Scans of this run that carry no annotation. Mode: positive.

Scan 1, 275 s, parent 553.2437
++++ (>60%): 495.2124, 496.2382 | ++ (5-25%): 466.2151, 467.2578 | + (<5%): 536.4056

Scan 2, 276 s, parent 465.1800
++++ (>60%): 409.1014, 433.1257 | +++ (25-60%): 387.1667 | + (<5%): 331.0732, 447.3430

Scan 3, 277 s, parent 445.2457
++++ (>60%): 427.3889 | +++ (25-60%): 282.9900, 429.1380 | ++ (5-25%): 179.0372, 230.9178, 299.3683, 318.9399, 333.2585, 342.8824, 355.1793, 383.2672, 387.3073, 401.9489, 409.5011

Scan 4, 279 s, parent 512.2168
++++ (>60%): 495.1639 | +++ (25-60%): 494.2677 | ++ (5-25%): 184.0199, 440.1625, 503.5404 | + (<5%): 311.3289, 440.9534, 454.1667, 493.3100

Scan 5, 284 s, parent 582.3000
++++ (>60%): 495.1906 | +++ (25-60%): 439.1278 | ++ (5-25%): 195.0419, 369.1838

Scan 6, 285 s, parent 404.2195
++++ (>60%): 128.9538, 164.9207, 346.1779, 349.0586 | +++ (25-60%): 107.0863, 209.1270, 228.7704, 262.9841, 265.7313, 355.9634, 386.3131 | ++ (5-25%): 187.0247

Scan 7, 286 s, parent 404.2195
++++ (>60%): 386.3060 | +++ (25-60%): 344.1946, 346.0648, 387.3468 | ++ (5-25%): 260.1708, 317.1666, 318.8577, 322.9482, 329.9120, 347.0121, 348.1773, 359.9674, 368.3333, 375.2758

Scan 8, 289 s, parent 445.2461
++++ (>60%): 427.2725 | +++ (25-60%): 363.0088, 387.0812, 436.8156 | ++ (5-25%): 257.1275, 265.1470, 303.1975, 312.3512, 329.0059, 333.2238, 388.0184, 401.1491, 409.4541, 429.1173

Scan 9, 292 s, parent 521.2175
++++ (>60%): 502.5369, 503.5266 | +++ (25-60%): 264.2517 | ++ (5-25%): 280.2618, 347.3814, 461.1248, 485.1853, 504.4369 | + (<5%): 279.2101, 439.1291, 463.0631, 477.0884, 494.9564

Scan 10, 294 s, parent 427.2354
++++ (>60%): 269.2381, 345.0028, 409.4052 | +++ (25-60%): 367.0212, 369.1000, 408.6805 | ++ (5-25%): 315.3014, 341.9688, 377.2145, 383.3405, 391.4437, 399.3078, 410.3847, 418.9741

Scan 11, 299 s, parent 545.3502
++++ (>60%): 128.9536, 375.1813, 377.1984 | +++ (25-60%): 152.1967, 180.0053, 213.2025, 306.3536, 349.1784, 371.1610, 395.2075, 436.9041, 444.1919, 472.4475, 531.7659

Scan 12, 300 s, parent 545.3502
++++ (>60%): 423.3950, 485.2766, 487.2268, 527.2684 | +++ (25-60%): 375.2348, 461.0090, 462.9755, 500.7467, 528.3609 | ++ (5-25%): 377.2455, 391.3032, 429.1831, 488.2049, 514.0759

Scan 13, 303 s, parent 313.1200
++++ (>60%): 257.1481, 281.3184, 295.2374 | +++ (25-60%): 83.0638, 253.2217, 271.2901, 296.2821, 299.3405 | ++ (5-25%): 175.0149, 185.0703, 205.1939, 216.2167, 221.2471, 226.1454

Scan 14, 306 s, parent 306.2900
++++ (>60%): 207.2648, 221.0386 | +++ (25-60%): 219.2121, 224.1996, 248.1981, 278.2989, 288.2226, 289.2145 | ++ (5-25%): 107.1232, 151.0470, 167.1373, 247.0790, 263.0256, 271.2476

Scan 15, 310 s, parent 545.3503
++++ (>60%): 527.3770 | +++ (25-60%): 377.1959, 423.4026, 462.9348, 485.1324, 487.2196, 489.1168, 501.0359 | ++ (5-25%): 387.1815, 455.3453, 460.0435, 513.3073, 526.5176, 528.2167

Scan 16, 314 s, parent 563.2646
++++ (>60%): 507.1474, 545.3582 | +++ (25-60%): 503.0767, 544.4406 | ++ (5-25%): 377.0486, 476.4939, 477.5526, 478.7724, 481.1418, 504.2209, 505.1681, 519.2510, 546.5104 | + (<5%): 528.2580

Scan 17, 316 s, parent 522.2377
++++ (>60%): 503.5102 | +++ (25-60%): 347.3675, 348.4300, 449.2894, 504.4538 | ++ (5-25%): 279.2946, 280.3486, 329.2199, 436.9852, 437.9832, 462.3264, 466.1967, 467.4919, 505.2870

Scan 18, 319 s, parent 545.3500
++++ (>60%): 527.2283 | +++ (25-60%): 460.9976, 462.8205, 485.1996, 487.2313, 503.0514 | ++ (5-25%): 375.1977, 377.2857, 416.1596, 479.0640, 486.3690, 501.4044, 509.5802, 528.2637

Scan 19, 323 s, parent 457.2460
++++ (>60%): 439.2903 | +++ (25-60%): 399.0881 | ++ (5-25%): 233.2076, 341.1707, 372.8156, 375.0122, 396.9493, 397.8816, 401.0174, 411.3355, 413.0234, 421.2542, 438.2788, 448.3646

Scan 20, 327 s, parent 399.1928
++++ (>60%): 299.1061, 343.0821 | ++ (5-25%): 199.0427, 381.2752 | + (<5%): 339.1221

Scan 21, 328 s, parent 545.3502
++++ (>60%): 527.3662 | +++ (25-60%): 545.3568 | ++ (5-25%): 460.2973, 478.2613, 485.2199, 487.2108, 488.1925, 489.2761, 495.4513, 501.1891, 503.0797, 509.4579, 513.3793, 518.8723

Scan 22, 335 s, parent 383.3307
++++ (>60%): 365.3461 | ++ (5-25%): 163.2081, 169.1123, 247.3061, 253.2507, 295.3121, 301.1931, 323.1201, 325.1807, 337.3123, 341.0896, 355.4192, 366.4234, 374.8983

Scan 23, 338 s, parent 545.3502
++++ (>60%): 527.3174 | +++ (25-60%): 460.0264, 485.2879, 487.3457 | ++ (5-25%): 224.0135, 387.3356, 461.0499, 463.0429, 464.1202, 469.1107, 486.4168, 501.0608, 509.4485, 527.9432

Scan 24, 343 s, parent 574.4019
++++ (>60%): 375.1715, 431.2349 | ++ (5-25%): 128.9528, 164.9223, 184.0721, 309.8834, 355.9745, 373.7467, 377.1977, 410.8523, 487.2984 | + (<5%): 246.8703, 265.8099

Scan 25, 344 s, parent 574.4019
++++ (>60%): 487.2253 | +++ (25-60%): 431.2569, 557.3391 | ++ (5-25%): 455.2680, 488.9844, 491.9584, 493.0219, 514.3649, 515.2775, 555.4042, 556.3297 | + (<5%): 516.5618, 530.2598, 542.3306

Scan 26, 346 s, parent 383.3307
++++ (>60%): 365.2838 | ++ (5-25%): 135.1382, 157.0764, 165.0545, 197.2444, 247.2081, 295.1671, 301.1325, 323.0241, 324.0642, 325.1922, 327.1817, 366.3508 | + (<5%): 149.1308

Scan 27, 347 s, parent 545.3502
++++ (>60%): 487.1707, 527.3124, 545.3576 | +++ (25-60%): 485.2887, 503.0770, 515.3108, 536.2941 | ++ (5-25%): 184.0904, 228.0845, 464.3483, 489.3121, 509.3805, 513.4686, 528.2252

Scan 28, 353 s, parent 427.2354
++++ (>60%): 344.9945, 409.3837 | +++ (25-60%): 269.1917, 315.2711, 367.2717, 369.1719, 410.3101 | ++ (5-25%): 185.0608, 287.2157, 343.1511, 368.4238, 381.2895, 391.3012, 408.4464

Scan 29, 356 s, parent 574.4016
++++ (>60%): 487.2480 | +++ (25-60%): 431.2225, 452.3724, 556.2960 | ++ (5-25%): 419.3977, 420.4264, 451.3727, 489.0627, 515.3215, 542.4984, 557.4879 | + (<5%): 486.0480, 493.1374, 514.3433

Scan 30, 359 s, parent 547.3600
++++ (>60%): 529.4352 | +++ (25-60%): 489.2347, 511.5034, 528.5462, 530.4179 | ++ (5-25%): 455.2744, 462.2654, 462.9633, 487.3060, 488.2301, 490.2017, 503.1450, 515.3955, 538.6923

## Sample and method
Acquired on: LTQ Velos ETD
Run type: pooled QC
Method: LC-MS/MS lipidomics positive mode
Data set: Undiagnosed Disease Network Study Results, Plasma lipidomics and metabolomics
